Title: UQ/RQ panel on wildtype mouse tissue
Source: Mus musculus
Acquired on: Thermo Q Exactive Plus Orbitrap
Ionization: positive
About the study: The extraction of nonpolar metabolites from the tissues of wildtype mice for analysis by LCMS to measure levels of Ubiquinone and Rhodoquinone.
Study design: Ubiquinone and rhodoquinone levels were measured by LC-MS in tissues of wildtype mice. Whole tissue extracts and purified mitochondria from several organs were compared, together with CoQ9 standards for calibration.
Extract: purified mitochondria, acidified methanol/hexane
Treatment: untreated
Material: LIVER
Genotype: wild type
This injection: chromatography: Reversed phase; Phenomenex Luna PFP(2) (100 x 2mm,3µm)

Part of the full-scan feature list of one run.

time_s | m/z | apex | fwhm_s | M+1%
296 | 618.490 | 3.5e4 | 3 | -
296 | 661.500 | 2.7e4 | 10 | -
296 | 614.480 | 2.6e4 | 13 | -
296 | 665.570 | 2.1e4 | 4 | -
296 | 710.658 | 1.8e4 | 8 | -
296 | 727.498 | 4.0e4 | 4 | -
296 | 728.497 | 3.5e4 | 5 | -
296 | 855.725 | 2.5e4 | 4 | -
296 | 770.557 | 2.3e4 | 2 | -
297 | 922.754 | 4.4e4 | 6 | -
297 | 809.604 | 2.8e4 | 7 | -
297 | 971.780 | 2.1e4 | 5 | -
297 | 757.588 | 5.2e4 | 6 | -
297 | 752.625 | 4.2e4 | 2 | -
297 | 778.663 | 3.3e4 | 2 | -
298 | 647.455 | 5.8e4 | 4 | -
298 | 718.667 | 4.4e4 | 4 | 59
298 | 664.670 | 3.6e4 | 3 | -
298 | 753.646 | 2.7e4 | 6 | -
298 | 877.734 | 2.5e4 | 7 | -
299 | 917.708 | 8.7e4 | 17 | -
299 | 943.741 | 6.6e4 | 8 | 67
299 | 922.738 | 6.3e4 | 3 | -
299 | 912.737 | 6.0e4 | 7 | -
299 | 918.700 | 5.5e4 | 17 | -
299 | 885.705 | 5.5e4 | 28 | -
299 | 898.754 | 4.8e4 | 31 | -
299 | 870.720 | 4.8e4 | 13 | -
299 | 783.605 | 4.7e4 | 7 | -
299 | 938.775 | 4.5e4 | 7 | -
299 | 969.758 | 4.3e4 | 6 | -
299 | 758.572 | 4.3e4 | 12 | -
299 | 703.397 | 4.2e4 | 3 | -
299 | 731.588 | 4.1e4 | 4 | -
299 | 892.684 | 3.8e4 | 22 | -
299 | 878.764 | 3.8e4 | 10 | -
299 | 764.716 | 3.7e4 | 9 | -
299 | 927.729 | 3.5e4 | 23 | -
299 | 931.680 | 3.4e4 | 10 | -
299 | 773.446 | 3.3e4 | 2 | -
